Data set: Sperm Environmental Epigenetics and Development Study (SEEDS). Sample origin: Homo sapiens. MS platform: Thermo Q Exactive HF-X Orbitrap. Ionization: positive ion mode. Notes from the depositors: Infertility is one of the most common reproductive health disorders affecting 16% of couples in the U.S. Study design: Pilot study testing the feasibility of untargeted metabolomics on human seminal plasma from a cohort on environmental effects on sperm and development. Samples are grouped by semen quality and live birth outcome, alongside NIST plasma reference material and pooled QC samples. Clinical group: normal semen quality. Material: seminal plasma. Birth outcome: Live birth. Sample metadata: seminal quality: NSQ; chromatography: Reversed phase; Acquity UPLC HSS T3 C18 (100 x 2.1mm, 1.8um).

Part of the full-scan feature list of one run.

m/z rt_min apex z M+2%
175.0189 1.21 1.4e6 - -
433.9784 1.21 1.2e6 - -
199.0426 1.21 1.2e6 - -
111.0096 1.21 1.1e6 - -
384.9878 1.21 9.4e5 - -
379.1347 1.21 9.1e5 - -
149.0356 1.21 8.9e5 - -
175.1190 1.23 6.8e6 - -
189.0050 1.23 2.0e6 - -
310.0175 1.23 1.8e6 - -
365.6355 1.23 1.5e6 - -
157.0171 1.23 1.3e6 - -
147.0346 1.23 1.2e6 - -
134.0449 1.25 5.1e6 - -
437.1039 1.25 4.5e6 - -
430.1915 1.25 3.5e6 - -
227.0663 1.25 3.1e6 - -
291.0822 1.25 3.1e6 - -
431.8816 1.25 2.3e6 3 -
215.1026 1.25 1.5e6 - -
269.1207 1.25 1.5e6 - -
436.9855 1.25 1.3e6 - -
214.8182 1.25 9.2e5 - -
280.0903 1.26 1.0e7 1 -
351.8367 1.26 7.8e6 3 -
253.1161 1.26 2.2e6 - -
172.0968 1.26 1.9e6 - -
225.0429 1.26 1.9e6 - -
552.2154 1.26 9.9e5 - -
138.0429 1.29 1.7e7 - -
159.0278 1.29 1.6e7 - -
394.6447 1.29 1.6e7 1 -
120.0656 1.29 1.3e7 - -
106.0500 1.29 7.8e6 - -
292.9588 1.29 7.4e6 - -
320.1451 1.29 7.2e6 - -
420.1877 1.29 6.3e6 - -
276.9866 1.29 4.6e6 - -
395.1465 1.29 3.7e6 2 -
323.1460 1.29 3.4e6 - -
357.8197 1.29 2.6e6 3 -
246.1336 1.29 2.5e6 - -
340.5582 1.29 1.6e6 - -
401.1779 1.31 6.6e6 1 -
291.9511 1.31 3.3e6 - -
136.0759 1.31 1.9e6 - -
169.0108 1.31 1.6e6 - -
236.9982 1.31 1.3e6 - -
259.0923 1.33 2.0e7 - -
229.9747 1.33 9.0e6 - -
322.0768 1.33 4.3e6 - -
267.0587 1.33 3.5e6 - -
401.1541 1.33 2.4e6 - -
214.0025 1.33 2.2e6 - -
85.0478 1.33 2.2e6 - -
226.0686 1.33 2.1e6 - -
154.0864 1.33 2.1e6 - -
180.5156 1.33 1.8e6 - -
189.5208 1.33 1.4e6 - -
324.0801 1.33 9.9e5 - -
373.1353 1.34 1.4e7 - -
251.1243 1.34 1.1e7 - -
190.5379 1.34 5.3e6 - -
132.1020 1.34 4.5e6 1 -
395.1170 1.34 3.3e6 - -
130.0472 1.34 2.2e6 - -
396.0409 1.34 1.3e6 - -
130.0461 1.34 1.3e6 - -
187.1025 1.34 1.2e6 - -
130.0398 1.34 1.2e6 - -
124.0395 1.34 1.1e6 - -
236.0605 1.36 2.4e7 1 4
111.0109 1.36 2.3e7 - -
261.0608 1.36 1.7e7 - -
96.9953 1.36 1.7e7 - -
178.0575 1.36 1.4e7 1 -
351.0740 1.36 1.2e7 - -
149.0266 1.36 1.0e7 - -
266.9980 1.36 8.9e6 - -
160.0469 1.36 7.6e6 - -
131.0160 1.36 7.2e6 - -
297.0312 1.36 6.7e6 - -
336.0967 1.36 5.9e6 - -
191.0735 1.36 5.3e6 - -
222.0302 1.36 5.3e6 - -
136.0105 1.36 4.9e6 1 -
251.0347 1.36 4.7e6 - -
461.0594 1.36 4.2e6 - -
443.0532 1.36 4.0e6 - -
123.0109 1.36 3.9e6 - -
117.0003 1.36 3.8e6 - -
224.0633 1.36 3.5e6 - -
147.0473 1.36 3.4e6 - -
459.0254 1.36 2.9e6 - -
126.0167 1.36 2.8e6 - -
95.0160 1.36 2.7e6 - -
237.0245 1.36 2.7e6 - -
191.5897 1.36 2.6e6 - -
251.0257 1.36 2.5e6 - -
230.1056 1.36 2.3e6 - -
133.0317 1.36 2.1e6 - -
313.0035 1.36 2.1e6 - -
125.0266 1.36 1.8e6 - -
414.0275 1.36 1.7e6 - -
78.9846 1.36 1.5e6 - -
275.0345 1.36 1.4e6 - -
451.5387 1.36 1.3e6 - -
458.0176 1.36 1.0e6 - -
119.0163 1.36 9.3e5 - -
269.1607 1.38 1.5e7 - -
346.1244 1.38 1.4e7 1 -
337.8369 1.38 4.4e6 3 -
447.1326 1.38 2.2e6 - -
181.0720 1.38 2.2e6 - -
249.0763 1.38 2.0e6 - -
429.1220 1.38 1.9e6 - -
311.9957 1.38 1.7e6 - -
237.0900 1.38 1.3e6 - -
265.9903 1.38 1.2e6 - -
639.2474 1.41 5.6e6 1 -
250.0379 1.41 3.4e6 - -
332.5617 1.41 2.0e6 - -
333.0635 1.41 2.0e6 - -
160.1333 1.41 1.5e6 - -
175.0239 1.42 2.0e7 1 -
183.0514 1.42 1.0e7 - -
308.1458 1.42 9.9e6 2 -
171.0289 1.42 4.5e6 - -
325.1429 1.42 4.5e6 - -
96.0445 1.42 2.5e6 - -
125.0234 1.42 1.9e6 - -
190.0823 1.42 1.8e6 - -
213.0245 1.42 1.6e6 - -
161.0120 1.42 9.6e5 - -
227.1026 1.44 1.5e7 1 -
118.1227 1.44 1.4e7 1 -
245.1132 1.44 1.2e7 1 -
552.2154 1.44 6.7e6 1 -
192.0503 1.44 3.3e6 - -
162.0762 1.44 2.9e6 - -
203.0025 1.44 2.7e6 - -
202.9638 1.44 2.3e6 - -
193.9973 1.44 2.2e6 - -
203.0526 1.44 2.2e6 - -
164.1071 1.44 2.0e6 - -
258.9761 1.44 1.7e6 - -
601.2582 1.44 1.5e6 - -
230.9587 1.44 1.2e6 - -
214.9865 1.44 1.2e6 - -
218.9876 1.44 1.2e6 - -
216.9795 1.44 9.8e5 - -
113.0233 1.44 9.5e5 - -
186.9915 1.44 9.3e5 - -
132.0657 1.47 2.7e6 - -
154.0475 1.47 1.7e6 - -
215.1391 1.47 1.4e6 - -
130.9820 1.49 1.1e6 - -
104.1088 1.49 1.0e6 - -
223.0207 1.49 9.6e5 - -
102.9704 1.51 1.5e7 - -
150.9690 1.51 1.1e7 - -
120.9810 1.51 1.1e7 - -
229.1547 1.51 1.0e7 - -
132.9584 1.51 1.0e7 - -
136.9533 1.51 9.2e6 - -
84.9598 1.51 8.7e6 - -
190.0711 1.51 8.3e6 - -
163.9767 1.51 8.0e6 - -
149.9612 1.51 7.2e6 - -
118.9428 1.51 6.5e6 - -
134.1177 1.51 6.2e6 - -
147.0765 1.51 4.9e6 - -
142.0612 1.51 4.5e6 - -
116.9860 1.51 4.2e6 - -
90.9478 1.51 3.7e6 - -
212.0530 1.51 3.6e6 - -
159.0133 1.51 3.6e6 - -
134.9966 1.51 3.3e6 - -
224.0668 1.51 2.4e6 - -
148.9759 1.51 2.4e6 - -
182.1176 1.51 2.2e6 - -
115.0390 1.51 1.9e6 - -
181.9861 1.51 1.9e6 - -
99.0441 1.51 1.7e6 - -
164.9482 1.51 1.7e6 - -
130.9650 1.51 1.5e6 - -
149.0027 1.51 9.9e5 - -
123.0433 1.53 1.6e7 - -
119.0482 1.53 8.3e6 - -
91.0539 1.53 5.6e6 - -
199.1077 1.53 2.8e6 - -
187.0082 1.53 1.3e6 - -
178.9639 1.53 1.1e6 - -
180.1020 1.55 1.4e7 - -
120.0565 1.55 4.2e6 - -
519.2047 1.55 4.0e6 - -
81.0699 1.55 1.8e6 - -
109.0649 1.57 1.8e7 - -
200.1280 1.57 1.2e7 - -
137.0729 1.57 6.7e6 - -
